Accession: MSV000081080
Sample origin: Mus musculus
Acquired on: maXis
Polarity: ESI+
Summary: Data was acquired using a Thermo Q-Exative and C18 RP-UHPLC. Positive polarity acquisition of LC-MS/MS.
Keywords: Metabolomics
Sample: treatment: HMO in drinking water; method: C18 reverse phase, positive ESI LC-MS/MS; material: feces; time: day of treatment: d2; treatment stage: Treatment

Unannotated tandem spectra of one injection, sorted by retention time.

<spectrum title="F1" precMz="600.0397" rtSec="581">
<peak_mz>600.037 597.401 579.343 563.332 535.317 511.806 511.311 505.303 491.292 482.785 477.273 463.266 447.268 446.257 424.748 409.747 405.227 387.207 347.186 313.178 291.201 177.106 175.122 157.115 118.091 117.085 108.077 90.970</peak_mz>
<y>100 3 3 3 4 3 3 5 3 4 4 4 7 3 4 5 3 3 3 3 3 3 4 3 3 5 4 3</y>
</spectrum>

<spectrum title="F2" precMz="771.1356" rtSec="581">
<peak_mz>771.136 768.121 723.116 664.886 600.336 593.351 585.836 562.678 556.349 548.325 512.298 491.268 483.267 461.261 447.240 440.244 432.251 391.203 375.219 374.224 361.203 173.090 166.085 151.076 117.086 99.073 87.041</peak_mz>
<y>100 2 2 3 2 3 2 2 2 2 3 3 2 3 2 2 2 2 2 2 3 3 3 4 2 3 3</y>
</spectrum>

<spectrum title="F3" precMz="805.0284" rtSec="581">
<peak_mz>802.489 796.503 795.504 756.800 738.453 737.464 735.446 707.760 679.425 621.389 564.350 563.347 506.313 505.306 503.288 447.269 446.255 429.264 389.228 331.193 313.187 233.162 186.115 175.126 157.114 157.096 117.084 115.069</peak_mz>
<y>25 20 34 22 23 50 19 19 56 61 34 52 20 77 31 100 22 20 64 42 31 21 32 40 40 28 90 46</y>
</spectrum>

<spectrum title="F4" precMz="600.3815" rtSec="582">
<peak_mz>600.381 580.562 563.351 545.337 535.319 511.329 506.318 505.318 460.288 453.277 447.277 424.254 419.242 410.252 389.235 380.234 371.232 366.728 361.208 351.213 347.192 331.195 313.188 303.172 205.136 175.128 117.087</peak_mz>
<y>100 2 2 2 3 3 2 3 3 5 6 3 3 2 3 3 3 3 3 3 3 3 2 3 3 4 4</y>
</spectrum>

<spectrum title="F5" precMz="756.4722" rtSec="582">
<peak_mz>756.472 713.403 707.437 702.084 697.406 695.436 563.838 527.312 505.808 505.311 476.275 475.290 469.268 468.278 463.266 454.761 447.259 435.239 432.251 425.247 419.238 411.233 407.208 361.196 349.170 188.097 147.099 87.041</peak_mz>
<y>100 2 2 2 2 2 2 2 2 2 2 2 3 2 2 2 2 2 2 2 2 2 2 2 2 2 2 2</y>
</spectrum>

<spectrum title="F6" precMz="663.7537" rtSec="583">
<peak_mz>663.751 519.303 490.794 482.294 479.264 464.274 453.776 453.276 449.256 447.278 410.252 402.235 389.239 388.228 381.224 380.222 303.172 233.170 191.124 177.109 175.126 157.113 133.080 117.087 115.071 108.083 89.055 87.042</peak_mz>
<y>100 2 2 2 2 2 2 3 2 4 2 2 2 2 2 2 2 2 2 2 2 2 2 2 2 3 2 3</y>
</spectrum>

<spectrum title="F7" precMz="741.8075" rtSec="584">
<peak_mz>741.807 738.779 700.929 695.426 651.407 637.406 570.855 521.316 498.318 461.773 453.276 438.232 419.259 418.248 410.745 410.236 395.235 389.231 359.212 352.202 345.181 302.160 233.165 157.118 133.083 117.088 115.073 89.057</peak_mz>
<y>100 2 2 2 2 2 2 2 2 2 3 2 2 2 2 2 2 2 1 2 2 2 2 2 2 2 2 2</y>
</spectrum>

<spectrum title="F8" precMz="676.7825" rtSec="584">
<peak_mz>673.762 673.428 673.089 621.405 595.350 564.374 512.815 505.322 483.285 460.290 454.269 447.283 438.275 432.262 425.749 425.247 421.230 409.756 389.243 363.194 351.218 313.194 233.167 186.119 175.128 173.091 133.084 117.089</peak_mz>
<y>71 50 48 44 49 40 57 41 42 50 57 100 43 37 46 72 45 37 64 43 57 39 40 51 47 46 51 58</y>
</spectrum>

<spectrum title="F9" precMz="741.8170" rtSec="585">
<peak_mz>741.816 739.471 700.944 695.443 692.776 595.356 583.382 556.347 534.333 512.321 498.317 476.284 468.288 461.275 453.284 449.280 447.266 432.271 431.288 424.259 411.243 403.252 331.194 239.135 177.111 144.073 108.084 99.079</peak_mz>
<y>100 2 2 2 2 2 2 2 2 2 2 2 2 2 2 1 2 2 1 2 2 2 2 2 2 2 2 1</y>
</spectrum>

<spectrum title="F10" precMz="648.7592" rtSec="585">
<peak_mz>648.758 631.924 621.413 610.378 609.382 607.405 563.356 505.335 496.299 493.297 450.272 448.287 447.284 435.245 391.232 389.249 388.234 377.212 375.230 366.224 333.183 331.214 319.171 157.103 133.086 117.088 108.083 99.080</peak_mz>
<y>100 2 2 2 2 2 2 3 2 2 2 3 4 2 2 2 2 2 3 2 2 2 2 3 4 5 3 2</y>
</spectrum>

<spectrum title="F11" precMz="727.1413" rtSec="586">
<peak_mz>727.141 725.472 690.427 683.417 679.094 512.809 468.296 463.279 461.781 446.282 439.276 432.764 425.247 424.259 417.257 410.752 410.243 388.738 377.213 330.200 233.173 216.131 177.113 175.128 133.086 117.090 115.073 89.057</peak_mz>
<y>100 2 2 2 2 2 2 2 2 2 2 2 3 2 2 2 2 2 2 2 2 2 2 2 3 2 2 2</y>
</spectrum>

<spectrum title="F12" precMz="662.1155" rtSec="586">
<peak_mz>659.080 658.753 622.428 621.412 607.387 548.338 519.329 505.327 496.324 490.302 467.801 467.301 447.286 438.278 435.255 432.764 432.266 389.244 381.236 373.217 322.696 313.196 157.102 133.086 99.076</peak_mz>
<y>38 61 37 49 38 44 46 91 47 54 37 44 84 64 37 46 58 72 71 42 39 100 62 38 39</y>
</spectrum>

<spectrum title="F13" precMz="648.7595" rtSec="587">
<peak_mz>648.758 631.405 623.395 621.409 506.331 505.328 497.314 493.292 482.290 468.793 468.297 467.300 449.299 449.268 447.286 439.273 410.250 402.262 389.246 388.238 352.210 331.201 313.193 175.131 133.086 117.090 99.078 89.060</peak_mz>
<y>100 2 2 3 1 2 2 1 1 1 2 1 2 1 3 3 3 1 3 1 1 1 2 1 1 3 2 1</y>
</spectrum>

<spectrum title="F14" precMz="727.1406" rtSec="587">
<peak_mz>727.143 723.480 695.444 685.425 679.113 535.340 505.794 505.324 454.778 447.277 439.271 435.251 432.262 425.248 424.262 417.249 396.737 396.235 373.235 338.195 330.194 319.168 223.137 197.109 177.108 175.130 99.077 89.059</peak_mz>
<y>100 2 2 1 1 1 1 2 1 2 1 2 2 3 2 2 2 2 2 1 1 2 1 2 2 2 2 2</y>
</spectrum>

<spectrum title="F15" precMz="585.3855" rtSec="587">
<peak_mz>585.386 576.966 564.355 523.332 510.312 507.796 505.332 490.299 460.286 447.286 439.304 438.775 418.697 416.195 389.249 366.203 359.723 331.210 284.807 133.088 117.087 87.045</peak_mz>
<y>100 2 2 2 2 2 2 2 4 2 2 4 2 2 3 2 2 2 2 3 5 3</y>
</spectrum>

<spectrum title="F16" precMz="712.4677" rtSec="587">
<peak_mz>712.465 710.241 709.469 696.449 695.454 664.425 555.354 519.327 507.306 505.324 504.313 497.320 493.290 463.279 461.280 453.273 436.257 405.237 403.242 381.237 363.202 319.167 197.117 165.105 133.085 117.089 115.074 89.058</peak_mz>
<y>100 2 3 2 2 2 2 2 2 2 2 2 2 3 2 2 2 3 2 2 2 2 2 2 2 2 2 2</y>
</spectrum>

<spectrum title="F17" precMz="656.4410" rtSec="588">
<peak_mz>654.412 636.897 635.411 634.081 622.418 609.375 519.330 505.329 490.301 461.286 458.299 447.285 439.293 438.284 435.251 432.267 429.279 389.248 380.238 374.219 371.236 319.170 313.204 215.144 175.131 117.090 115.074 89.056</peak_mz>
<y>37 38 42 45 38 46 43 87 53 50 42 75 38 53 58 73 37 68 61 39 39 42 44 40 89 100 36 40</y>
</spectrum>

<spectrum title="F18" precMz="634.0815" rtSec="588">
<peak_mz>634.079 632.421 632.157 631.899 631.646 631.397 621.403 563.369 533.331 505.328 487.317 460.278 449.259 448.289 447.287 446.279 438.277 429.276 424.261 417.253 389.248 380.241 359.216 313.194 175.129 157.100 115.073 108.084</peak_mz>
<y>100 2 2 5 4 4 2 3 2 2 2 2 2 2 4 3 2 2 2 2 3 3 2 2 2 2 2 2</y>
</spectrum>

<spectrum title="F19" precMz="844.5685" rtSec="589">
<peak_mz>844.568 842.230 841.898 841.574 819.847 795.534 791.180 790.854 790.505 790.180 737.491 679.448 621.407 563.370 506.334 505.329 448.290 447.283 389.245 313.196 233.172 177.113 175.131 157.121 157.100 117.090 115.073 99.079</peak_mz>
<y>100 3 2 1 1 2 1 2 4 5 3 3 3 2 1 3 1 4 2 1 2 2 2 2 2 1 1 1</y>
</spectrum>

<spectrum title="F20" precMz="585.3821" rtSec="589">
<peak_mz>585.383 563.367 545.850 505.323 491.304 474.271 447.283 446.770 431.278 421.234 409.768 409.239 395.170 389.243 380.195 337.713 313.187 242.930 211.855 186.121 184.888 117.085 102.038 101.095 80.942</peak_mz>
<y>100 11 6 6 10 6 7 6 8 7 9 6 6 7 7 6 10 7 7 6 8 9 6 6 6</y>
</spectrum>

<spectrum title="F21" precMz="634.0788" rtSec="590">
<peak_mz>634.077 632.398 631.644 621.403 619.388 563.370 553.344 533.333 505.328 475.296 463.282 447.284 446.276 438.281 429.266 419.249 409.759 409.257 405.236 390.237 389.243 388.236 387.229 359.209 157.119 133.082 115.071 108.083</peak_mz>
<y>100 2 3 2 2 2 2 2 4 3 3 4 2 3 3 2 2 2 3 2 5 2 2 2 2 2 2 4</y>
</spectrum>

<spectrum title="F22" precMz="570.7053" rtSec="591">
<peak_mz>570.703 565.373 563.385 553.346 545.348 506.325 505.321 447.285 438.279 429.764 409.756 400.341 390.249 389.249 331.199 313.189 255.154 235.146 235.009 155.064 117.090 108.083 99.080</peak_mz>
<y>100 3 5 4 4 5 5 4 3 3 6 3 3 10 3 4 3 3 3 3 7 4 5</y>
</spectrum>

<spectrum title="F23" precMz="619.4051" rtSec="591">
<peak_mz>619.402 617.411 617.131 563.361 558.003 549.350 539.994 505.319 503.316 447.286 424.757 424.261 419.249 415.962 389.242 380.743 373.953 347.199 331.938 331.199 175.129 117.087 115.071 108.081</peak_mz>
<y>100 3 2 3 2 2 4 4 3 4 2 2 2 2 3 2 2 2 2 4 2 4 3 3</y>
</spectrum>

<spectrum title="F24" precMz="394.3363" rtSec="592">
<peak_mz>394.337 379.302 376.371 366.129 355.241 337.261 336.841 325.258 324.253 323.251 322.302 322.243 320.794 277.185 245.244 210.989 184.902 184.875 170.095 158.961 136.104 135.096 134.093 106.069 104.846 97.098 74.039 69.882</peak_mz>
<y>100 1 1 1 1 1 1 1 1 3 1 3 1 1 1 1 1 1 1 1 1 3 14 1 1 1 1 1</y>
</spectrum>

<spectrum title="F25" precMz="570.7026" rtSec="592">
<peak_mz>570.702 568.916 564.370 563.358 554.365 546.170 541.858 507.529 506.323 505.323 469.688 468.301 447.282 438.281 434.113 409.252 389.238 371.228 342.233 319.180 306.111 215.141 117.086 108.087</peak_mz>
<y>100 2 2 3 2 2 2 2 2 5 2 3 3 3 2 3 4 2 2 2 3 2 3 3</y>
</spectrum>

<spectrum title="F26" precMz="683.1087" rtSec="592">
<peak_mz>683.105 679.821 679.437 651.413 637.399 607.382 593.368 579.352 563.369 505.319 497.320 490.300 476.292 445.255 438.777 435.237 424.258 402.240 395.243 388.223 362.211 352.703 347.196 313.194 233.176 175.129 133.085 115.071</peak_mz>
<y>100 2 1 2 2 2 2 2 2 2 2 2 1 2 1 2 1 2 2 2 2 2 2 2 2 2 2 2</y>
</spectrum>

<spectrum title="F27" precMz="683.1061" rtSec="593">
<peak_mz>683.106 637.397 621.402 593.370 549.348 505.318 491.303 489.801 489.290 467.290 447.278 424.255 419.250 403.239 395.243 389.239 388.242 375.225 347.202 333.179 313.193 175.130 133.082 117.088 115.073 108.083 99.077 87.041</peak_mz>
<y>100 2 2 1 2 2 2 2 2 2 2 3 2 2 2 3 2 2 2 2 2 2 2 3 2 2 2 2</y>
</spectrum>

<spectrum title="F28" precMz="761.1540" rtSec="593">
<peak_mz>761.153 757.478 753.479 713.120 712.793 712.455 712.118 681.423 651.407 555.346 541.317 497.307 483.294 468.291 463.271 439.272 405.245 388.234 377.207 315.171 197.109 177.108 171.876 157.119 133.085 117.087 115.073 87.043</peak_mz>
<y>100 3 2 2 4 3 7 3 2 2 3 3 2 3 2 3 2 2 3 2 4 4 2 2 5 2 2 3</y>
</spectrum>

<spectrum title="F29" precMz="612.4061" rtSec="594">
<peak_mz>593.369 563.371 535.336 505.317 482.300 467.299 453.279 447.286 438.272 424.262 419.251 409.261 395.748 395.243 390.248 389.241 380.231 371.232 366.222 337.200 331.195 313.192 303.166 233.169 215.143 157.100 117.088 115.071</peak_mz>
<y>38 27 29 26 30 29 26 57 54 55 81 36 24 100 29 30 31 34 49 37 27 27 24 38 24 29 38 29</y>
</spectrum>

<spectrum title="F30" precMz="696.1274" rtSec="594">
<peak_mz>693.100 692.767 692.437 679.445 653.387 621.403 595.345 570.854 563.362 520.319 505.321 497.820 491.313 460.286 447.282 438.281 431.265 429.273 425.254 409.752 396.730 396.228 389.240 367.213 273.153 186.119 175.125 115.074</peak_mz>
<y>41 42 43 37 68 57 43 43 42 42 76 45 48 46 100 57 50 41 57 37 37 50 72 41 41 39 54 43</y>
</spectrum>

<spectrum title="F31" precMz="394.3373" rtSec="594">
<peak_mz>394.336 379.308 355.245 349.220 323.253 322.295 322.245 314.195 304.895 304.677 277.248 267.163 257.785 252.745 238.846 213.922 193.126 190.900 158.962 156.119 150.064 136.105 135.092 134.094 112.947 106.060 97.061 81.960</peak_mz>
<y>100 3 2 3 4 2 5 2 2 2 3 2 2 3 2 2 2 3 2 2 2 2 2 14 2 2 2 2</y>
</spectrum>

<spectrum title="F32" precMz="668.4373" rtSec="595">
<peak_mz>668.436 665.431 635.156 620.075 619.729 565.337 563.370 540.345 505.322 468.298 439.273 419.258 417.256 409.259 401.243 395.235 389.249 388.224 375.219 366.719 343.197 233.170 175.131 133.083 117.087 108.084 101.093 99.079</peak_mz>
<y>100 2 2 2 2 2 2 2 2 2 3 2 2 2 2 3 3 2 2 2 2 2 3 2 5 2 2 2</y>
</spectrum>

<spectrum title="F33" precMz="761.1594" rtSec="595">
<peak_mz>761.158 753.481 712.785 712.456 712.128 681.442 643.393 540.842 512.319 504.808 491.298 490.300 483.295 477.290 468.288 461.282 446.787 432.756 425.255 417.248 389.235 380.221 363.195 349.174 347.198 330.190 157.121 117.088</peak_mz>
<y>100 2 2 1 2 2 1 2 2 2 2 2 2 2 2 2 1 2 3 1 2 1 1 2 2 2 2 2</y>
</spectrum>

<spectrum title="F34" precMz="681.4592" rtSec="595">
<peak_mz>679.449 678.445 678.098 668.415 667.408 621.412 563.372 551.332 491.306 490.807 490.299 461.280 448.283 447.285 438.278 417.259 410.755 403.234 389.244 380.241 374.222 361.219 344.208 331.203 319.166 313.190 157.119 89.059</peak_mz>
<y>51 43 57 38 73 67 52 57 52 39 54 42 52 100 59 55 40 70 49 64 73 38 48 56 66 79 50 57</y>
</spectrum>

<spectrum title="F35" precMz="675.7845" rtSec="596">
<peak_mz>673.754 619.405 548.851 519.833 505.325 493.287 490.303 467.296 461.786 461.283 453.283 448.287 447.283 446.282 439.274 438.285 432.259 409.258 403.244 389.243 377.208 374.219 319.170 186.119 177.108 151.082 117.088 115.073</peak_mz>
<y>38 42 38 45 47 42 51 42 50 61 37 43 42 39 38 53 47 55 65 78 72 53 62 40 42 54 59 100</y>
</spectrum>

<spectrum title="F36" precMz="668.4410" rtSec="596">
<peak_mz>668.441 634.907 623.392 613.897 563.368 521.319 518.333 497.824 468.297 449.258 447.285 439.278 419.254 417.256 410.254 402.247 391.227 389.243 380.237 366.231 352.209 347.201 331.203 233.173 197.113 175.130 117.088 103.074</peak_mz>
<y>100 1 1 1 2 1 1 1 1 2 3 2 2 1 1 1 2 2 1 1 2 1 2 1 2 2 3 1</y>
</spectrum>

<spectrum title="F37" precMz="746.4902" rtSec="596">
<peak_mz>746.489 711.452 709.456 698.127 697.457 653.400 642.414 621.405 581.342 555.858 512.325 475.806 461.283 439.269 425.256 419.254 405.244 403.243 395.242 391.227 382.224 377.211 367.712 202.113 173.093 133.083 117.088 99.079</peak_mz>
<y>100 2 2 2 3 2 1 2 2 2 2 2 2 2 2 3 1 2 1 1 2 2 2 2 2 3 2 2</y>
</spectrum>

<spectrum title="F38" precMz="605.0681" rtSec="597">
<peak_mz>605.067 603.449 603.407 602.467 564.371 563.372 525.340 505.330 491.308 489.303 487.323 460.294 447.280 433.276 431.780 409.763 409.268 390.247 389.248 381.236 379.240 351.232 315.695 273.164 145.084 117.088</peak_mz>
<y>100 3 2 2 2 3 2 3 2 2 2 2 2 2 2 3 2 2 5 2 2 3 2 2 2 2</y>
</spectrum>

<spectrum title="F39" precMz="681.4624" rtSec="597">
<peak_mz>679.452 678.765 678.438 678.110 677.773 621.409 563.369 548.352 505.329 496.317 490.806 490.301 467.300 460.278 447.287 432.266 409.267 403.743 403.249 389.245 374.222 371.237 342.213 331.206 313.196 273.191 133.085 117.089</peak_mz>
<y>84 72 84 54 75 85 59 49 49 58 56 74 62 49 100 85 73 62 57 91 85 52 48 50 49 68 53 62</y>
</spectrum>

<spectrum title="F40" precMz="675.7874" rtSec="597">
<peak_mz>673.436 653.768 653.434 605.876 519.326 505.325 490.801 490.304 477.288 461.786 447.284 438.282 435.256 432.766 432.264 408.254 403.245 389.247 377.211 374.723 374.221 371.234 345.202 319.169 316.181 197.112 117.090 115.072</peak_mz>
<y>67 51 46 49 57 74 55 95 42 42 79 51 49 60 67 44 100 73 61 50 52 57 60 62 79 51 72 49</y>
</spectrum>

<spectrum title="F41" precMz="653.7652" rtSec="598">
<peak_mz>653.764 637.401 635.149 579.366 563.368 505.326 482.805 447.285 446.280 438.277 431.272 429.280 405.241 389.246 380.245 361.216 359.217 333.181 330.701 313.193 252.163 215.164 215.145 117.088 115.075 108.083 99.078 79.052</peak_mz>
<y>100 1 1 1 2 1 1 2 3 1 1 1 2 2 2 1 1 2 1 1 1 1 1 4 2 4 2 1</y>
</spectrum>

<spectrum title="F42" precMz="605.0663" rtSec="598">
<peak_mz>605.067 603.398 601.867 506.327 505.336 495.326 491.316 487.319 476.299 467.304 447.287 445.275 438.791 438.291 433.270 418.247 409.767 409.254 389.252 373.230 175.131 157.120 117.088</peak_mz>
<y>100 3 2 2 2 2 3 2 2 2 4 2 2 2 4 2 2 2 2 2 2 2 2</y>
</spectrum>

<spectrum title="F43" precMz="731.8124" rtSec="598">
<peak_mz>731.813 726.483 709.469 693.947 683.448 683.109 682.781 679.461 653.405 590.377 535.339 525.845 493.292 475.297 447.287 446.281 431.263 419.256 403.243 391.226 381.233 377.209 374.222 359.224 233.171 197.118 177.110 133.084</peak_mz>
<y>100 2 2 2 2 4 2 1 2 2 2 2 2 2 3 1 2 2 2 1 2 2 3 2 2 2 2 1</y>
</spectrum>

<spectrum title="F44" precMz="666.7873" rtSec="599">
<peak_mz>664.092 663.762 663.425 621.411 565.341 563.372 505.328 497.313 475.806 449.268 448.290 447.288 439.281 438.782 438.273 410.253 409.257 391.232 389.242 333.183 323.185 315.172 313.196 186.125 175.132 117.090 99.079</peak_mz>
<y>35 42 52 77 49 43 79 52 35 62 38 100 64 37 75 66 58 42 86 42 35 35 53 43 37 98 36</y>
</spectrum>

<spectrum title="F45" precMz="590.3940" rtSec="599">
<peak_mz>590.391 588.372 587.407 563.364 553.856 506.359 505.329 496.826 491.315 467.801 467.297 448.295 447.290 438.278 429.271 389.246 380.245 375.231 317.184 313.198 273.171 186.125 175.130 117.089 99.078</peak_mz>
<y>100 4 2 2 2 3 7 2 3 2 7 3 5 2 4 6 2 2 2 2 3 2 3 3 2</y>
</spectrum>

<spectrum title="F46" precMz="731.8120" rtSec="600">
<peak_mz>731.812 694.182 683.438 677.440 621.411 593.378 549.349 511.324 497.310 491.314 460.290 454.286 439.771 439.278 433.271 420.257 419.261 417.756 417.259 410.247 409.260 391.223 389.244 366.216 360.206 349.176 117.090 115.073</peak_mz>
<y>100 1 1 1 1 1 1 1 1 1 1 1 1 1 1 1 1 1 1 1 1 1 1 2 1 1 1 1</y>
</spectrum>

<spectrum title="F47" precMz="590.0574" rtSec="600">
<peak_mz>590.055 587.866 587.407 563.371 506.334 505.329 498.834 447.294 439.303 438.773 438.281 429.279 400.268 389.245 331.203 313.196 197.112 186.122 184.888 175.133 117.088</peak_mz>
<y>100 2 2 4 2 5 2 2 2 2 2 3 2 3 3 2 2 2 3 2 2</y>
</spectrum>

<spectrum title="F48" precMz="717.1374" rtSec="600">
<peak_mz>717.138 715.418 712.107 668.795 668.430 563.376 526.352 519.331 505.325 504.324 497.814 497.310 477.298 463.282 449.268 447.280 439.271 424.264 401.243 391.227 389.248 366.219 361.216 359.205 231.133 175.132 133.085 117.089</peak_mz>
<y>100 1 1 1 1 2 1 1 1 1 2 1 1 2 2 1 2 1 1 1 1 1 2 1 1 2 1 2</y>
</spectrum>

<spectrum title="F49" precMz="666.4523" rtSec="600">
<peak_mz>664.436 664.091 663.771 663.431 663.097 565.343 563.372 549.348 506.333 505.326 497.806 496.318 487.317 467.809 449.266 447.287 439.277 410.249 389.247 381.226 352.219 323.198 157.124 133.083 117.087</peak_mz>
<y>30 29 32 100 54 44 30 38 27 29 50 28 31 29 47 49 35 33 69 42 28 31 28 28 33</y>
</spectrum>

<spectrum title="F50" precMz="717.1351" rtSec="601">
<peak_mz>717.135 682.928 671.648 668.428 668.108 667.438 623.397 621.406 577.373 565.339 563.364 520.333 519.320 504.314 489.307 475.799 439.269 424.261 405.238 389.248 381.223 377.212 375.228 350.177 313.193 233.172 133.082 117.088</peak_mz>
<y>100 1 1 3 2 1 1 1 1 1 1 1 1 1 1 1 1 1 2 1 1 1 1 1 1 2 2 3</y>
</spectrum>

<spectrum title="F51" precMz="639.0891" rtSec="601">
<peak_mz>639.087 636.442 603.400 563.366 545.357 505.329 503.308 487.318 482.301 477.295 463.278 447.287 445.267 438.286 424.267 405.234 389.245 380.738 380.233 379.730 361.213 337.204 317.185 303.181 233.174 117.089 108.085 79.062</peak_mz>
<y>100 2 2 2 2 3 2 2 3 2 2 5 2 2 2 3 2 2 2 2 2 2 2 2 2 2 2 2</y>
</spectrum>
